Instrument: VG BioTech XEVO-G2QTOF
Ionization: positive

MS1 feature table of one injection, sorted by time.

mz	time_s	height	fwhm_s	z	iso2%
433.245	445	6.0e2	2	-	-
979.553	445	5.3e2	2	-	-
285.184	445	9.2e2	3	-	-
283.170	445	7.0e2	1	-	-
263.141	445	5.4e2	2	-	-
437.267	445	1.0e3	1	-	-
942.528	446	6.3e2	1	-	-
1015.537	446	6.3e2	1	-	-
417.249	446	6.1e2	1	-	-
178.059	446	8.0e2	3	-	-
150.028	447	5.1e2	1	-	-
488.297	447	5.5e2	2	-	-
178.057	448	8.5e2	1	-	-
488.302	448	6.4e2	2	-	-
267.176	449	6.1e2	1	-	-
169.085	451	5.2e2	3	-	-
436.255	452	5.8e2	1	-	-
435.242	452	8.8e2	1	-	-
509.232	452	5.1e2	2	-	-
435.250	452	1.6e3	1	-	-
471.276	453	1.2e3	4	-	-
454.268	453	6.4e2	2	-	-
488.302	453	6.9e2	3	-	-
471.285	453	5.8e2	2	-	-
498.287	453	6.0e2	1	-	-
496.275	454	1.1e3	1	-	-
471.268	454	7.5e2	1	-	-
532.304	454	6.2e2	1	-	-
435.255	454	1.1e3	2	1	-
267.174	455	6.5e2	3	-	-
532.313	455	1.1e3	4	-	-
479.261	455	7.2e2	3	-	-
498.274	455	1.6e3	3	-	-
469.259	456	6.7e2	4	-	-
532.307	457	5.5e2	1	1	-
532.320	457	7.4e2	1	-	-
488.291	458	6.7e2	0	-	-
496.277	458	6.7e2	1	-	-
488.303	459	1.4e3	1	-	-
454.269	459	7.3e2	1	1	-
516.334	459	7.5e2	2	1	-
509.228	460	7.3e2	1	-	-
488.299	460	1.6e3	3	1	7
469.258	462	1.4e3	4	-	-
514.314	463	5.4e2	4	1	-
172.169	463	1.7e3	3	-	-
435.258	466	5.9e2	1	1	-
158.001	467	5.1e2	4	-	-
433.236	467	1.2e3	3	-	-
435.253	467	5.2e2	2	1	-
319.300	471	5.6e2	1	-	-
469.256	472	5.3e2	3	-	-
415.223	473	7.6e2	1	-	-
434.241	473	6.3e2	3	-	-
451.248	474	1.4e3	3	-	-
525.231	474	5.7e2	2	1	-
525.221	475	5.9e2	1	1	-
327.197	476	6.1e2	1	-	-
509.245	476	5.4e2	2	1	-
286.186	476	5.2e2	1	-	-
451.253	477	6.4e2	1	-	-
268.174	477	6.0e2	1	-	-
327.193	477	6.0e2	3	-	-
296.122	477	5.9e2	1	-	-
958.564	477	1.0e3	0	-	-
170.088	477	5.6e2	1	-	-
510.223	477	5.4e2	1	1	-
959.568	477	6.2e2	2	-	-
286.192	477	1.0e3	1	-	-
123.083	478	7.3e2	1	-	-
963.521	478	5.7e2	1	-	-
286.188	478	1.2e3	2	-	-
986.601	478	1.1e3	3	-	-
510.230	478	6.3e2	2	-	-
959.594	478	5.7e2	1	-	-
489.299	478	6.4e2	1	-	-
125.096	478	1.2e3	4	1	-
435.258	478	1.0e3	2	-	-
123.080	478	9.9e2	3	-	-
943.562	478	1.2e3	1	-	-
980.515	478	9.9e2	1	1	-
417.245	478	8.7e2	1	1	-
958.558	478	1.0e3	2	-	-
987.604	478	6.7e2	3	1	-
959.550	478	5.1e2	1	-	-
516.332	479	1.6e3	5	-	-
435.252	479	9.8e2	1	1	-
959.571	479	7.0e2	1	-	-
980.500	479	9.0e2	1	-	-
517.337	479	5.6e2	2	-	-
170.087	480	5.4e2	1	-	-
509.237	480	1.5e3	1	-	-
435.256	480	6.1e2	1	-	-
488.296	481	8.7e2	1	-	-
437.272	481	6.3e2	1	-	-
158.003	482	5.5e2	1	-	-
453.259	482	9.8e2	0	-	-
90.506	486	5.6e2	2	-	-
183.080	486	1.1e3	4	-	-
467.243	487	1.1e3	3	-	-
419.257	488	8.1e2	1	-	-
431.227	488	7.9e2	1	-	-
267.176	488	6.0e2	3	-	-
184.985	488	5.6e2	2	-	-
500.344	489	7.9e2	2	-	-
493.238	489	5.9e2	1	-	-
419.261	489	1.0e3	2	-	-
472.304	489	1.6e3	2	1	-
419.257	489	1.2e3	3	-	-
500.337	489	1.1e3	4	-	-
493.233	489	5.9e2	3	1	-
269.191	489	8.5e2	1	-	-
431.222	489	7.3e2	2	-	-
924.576	489	5.2e2	2	-	-
472.308	489	1.3e3	1	1	7
269.187	490	5.9e2	1	-	-
438.273	490	5.9e2	3	-	-
450.240	490	9.4e2	1	-	-
451.245	490	8.6e2	2	-	-
436.260	490	7.8e2	1	-	-
454.268	490	1.1e3	4	-	-
285.184	490	7.0e2	1	-	-
267.174	491	8.3e2	3	1	-
469.268	491	9.6e2	1	-	-
436.255	491	1.0e3	3	-	-
487.294	491	7.7e2	1	-	-
417.242	491	7.2e2	3	-	-
507.214	491	6.0e2	1	-	-
265.159	491	1.3e3	4	1	-
498.321	491	1.2e3	5	-	-
169.085	491	8.0e2	4	-	-
285.183	491	5.8e2	1	-	-
436.263	491	6.8e2	1	-	-
451.250	492	8.3e2	2	-	-
472.300	492	7.7e2	1	-	-
284.174	492	5.8e2	1	-	-
491.219	492	1.2e3	3	-	-
234.193	492	8.1e2	2	-	-
515.245	492	6.1e2	1	-	-
215.180	492	1.8e3	4	-	-
515.316	492	6.4e2	1	1	-
251.200	492	5.8e2	3	-	-
525.247	492	1.8e3	3	1	-
514.315	493	1.4e3	4	-	-
504.315	493	8.5e2	3	-	-
507.222	493	5.4e2	2	-	-
515.253	493	6.9e2	3	-	-
454.266	493	6.1e2	1	-	-
471.281	493	5.6e2	1	-	-
514.326	494	8.2e2	1	-	-
283.172	494	7.6e2	1	-	-
453.266	495	1.1e3	1	-	-
269.189	495	8.5e2	2	-	-
525.255	495	5.1e2	1	-	-
453.262	496	5.6e2	0	-	-
267.175	496	7.3e2	2	1	-
285.186	496	6.8e2	3	-	-
453.265	496	5.2e2	1	-	-
471.286	497	6.3e2	2	-	-
470.289	497	6.9e2	2	-	-
184.986	498	5.6e2	9	-	-
169.085	499	5.8e2	3	-	-
367.154	501	5.1e2	0	-	-
112.018	501	1.4e3	12	-	-
694.400	502	1.1e3	3	-	-
715.331	503	1.7e3	4	1	-
715.344	503	9.2e2	1	-	-
498.314	503	7.9e2	1	-	-
695.404	503	5.7e2	1	-	-
694.414	503	1.2e3	0	-	-
243.209	503	9.4e2	2	-	-
705.336	503	7.3e2	2	2	-
659.366	503	1.3e3	3	-	-
279.232	503	5.8e2	3	-	-
367.653	503	1.0e3	3	-	-
705.847	504	5.2e2	1	-	-
335.258	504	1.7e3	4	-	-
498.307	504	7.4e2	2	-	-
262.225	504	6.5e2	2	-	-
358.164	504	5.4e2	2	-	-
716.341	504	5.3e2	2	-	-
515.321	504	5.3e2	4	-	-
497.303	504	1.6e3	1	-	-
694.407	505	7.0e2	2	-	-
90.504	506	5.4e2	1	-	-
477.276	507	5.2e2	1	1	-
435.254	509	9.3e2	2	1	-
335.257	509	1.3e3	3	-	-
498.322	510	1.3e3	6	-	-
417.242	510	1.2e3	3	1	-
287.624	511	6.6e2	3	-	-
491.224	511	5.5e2	2	-	-
435.249	511	5.2e2	0	-	-
492.272	511	1.2e3	2	1	-
470.289	512	6.5e2	4	-	-
184.072	512	5.9e2	2	-	-
267.174	512	9.2e2	3	-	-
452.243	512	8.1e2	4	1	-
417.244	512	7.8e2	1	-	-
492.267	512	9.4e2	1	-	-
